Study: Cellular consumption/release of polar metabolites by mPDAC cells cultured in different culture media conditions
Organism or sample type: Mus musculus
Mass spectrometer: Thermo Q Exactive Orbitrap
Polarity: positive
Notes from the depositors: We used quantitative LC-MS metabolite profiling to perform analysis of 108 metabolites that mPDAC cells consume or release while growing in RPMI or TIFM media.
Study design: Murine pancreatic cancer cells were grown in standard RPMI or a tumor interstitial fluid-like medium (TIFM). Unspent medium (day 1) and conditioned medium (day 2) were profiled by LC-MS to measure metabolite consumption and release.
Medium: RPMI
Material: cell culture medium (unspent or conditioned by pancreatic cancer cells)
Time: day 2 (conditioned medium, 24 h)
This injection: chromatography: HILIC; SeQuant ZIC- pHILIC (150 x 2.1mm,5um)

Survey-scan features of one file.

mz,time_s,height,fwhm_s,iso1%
741.641,114,4.4e6,21,-
766.531,114,3.1e6,13,39
760.585,114,2.7e6,19,41
394.353,114,2.1e6,21,23
788.617,114,1.5e6,14,48
88.743,114,1.3e6,16,-
679.570,114,1.2e6,7,-
772.688,114,1.2e6,19,-
244.191,114,9.9e5,14,-
832.241,114,9.0e5,17,-
638.311,114,8.7e5,14,-
638.144,114,8.7e5,11,-
786.601,114,8.6e5,19,-
628.552,114,8.3e5,12,-
548.303,114,7.9e5,12,-
833.242,114,7.7e5,13,82
364.343,114,7.5e5,19,-
837.620,114,7.2e5,10,-
716.612,115,7.4e6,26,21
338.342,115,4.2e6,34,-
732.617,115,2.9e6,24,-
76.285,115,2.8e6,7,-
802.726,115,2.3e6,17,-
414.322,115,2.2e6,16,22
757.669,115,1.8e6,21,-
780.657,115,1.7e6,17,-
754.651,115,1.4e6,21,-
450.380,115,1.3e6,17,41
753.638,115,1.3e6,20,-
91.631,115,1.2e6,16,-
424.069,115,9.8e5,8,-
504.432,115,9.6e5,14,-
811.562,115,8.7e5,13,28
458.422,115,8.3e5,14,-
458.349,116,3.7e6,16,30
336.311,116,2.1e6,17,18
373.295,116,1.8e6,19,14
723.509,116,1.7e6,13,-
438.380,116,1.7e6,15,32
801.720,116,1.2e6,17,-
359.316,116,1.2e6,23,-
768.658,116,1.2e6,19,-
747.593,116,1.0e6,15,54
370.296,116,9.5e5,15,-
395.278,116,8.2e5,22,-
88.967,116,8.1e5,10,-
756.664,116,7.1e5,23,-
793.662,116,7.1e5,19,-
393.287,117,2.6e7,19,23
713.609,117,1.7e7,23,-
799.743,117,1.4e6,20,-
381.298,117,1.3e6,21,27
856.755,117,1.2e6,19,-
811.604,117,1.1e6,17,-
703.576,117,1.1e6,22,-
79.289,117,8.1e5,17,-
413.307,117,7.5e5,28,-
714.606,119,6.5e7,24,45
376.260,119,4.0e6,20,24
376.343,119,3.3e6,34,26
79.400,119,2.7e6,12,-
350.327,119,2.6e6,22,21
422.348,119,2.1e6,19,24
689.584,119,1.8e6,17,-
614.572,119,1.0e6,24,43
339.346,119,1.0e6,27,-
79.398,119,8.6e5,26,-
768.538,119,8.2e5,12,-
320.317,119,7.9e5,20,-
690.533,119,7.0e5,26,-
415.212,120,1.0e7,22,-
390.322,120,8.1e6,20,21
704.584,120,3.7e6,22,43
719.561,120,2.8e6,27,44
793.757,120,1.6e6,23,-
733.620,120,1.3e6,26,-
79.511,120,1.3e6,22,-
404.221,120,1.0e6,19,31
380.338,120,9.8e5,19,-
652.543,120,9.5e5,9,-
76.284,120,8.9e5,16,-
432.239,121,2.1e7,20,28
348.311,121,5.0e6,30,29
76.285,121,3.5e6,6,-
331.285,121,2.4e6,33,24
76.396,121,1.5e6,21,-
292.285,121,1.3e6,21,-
770.501,121,1.1e6,19,60
362.291,121,1.1e6,20,-
76.174,121,8.8e5,22,-
686.574,122,8.3e7,22,41
685.578,122,2.0e7,23,-
355.285,122,1.2e6,15,-
306.301,122,9.6e5,23,30
392.338,122,9.2e5,17,-
700.590,122,8.8e5,17,-
718.565,122,7.8e5,21,-
404.208,123,5.5e6,16,27
691.530,123,2.7e6,28,36
416.216,123,2.6e6,22,-
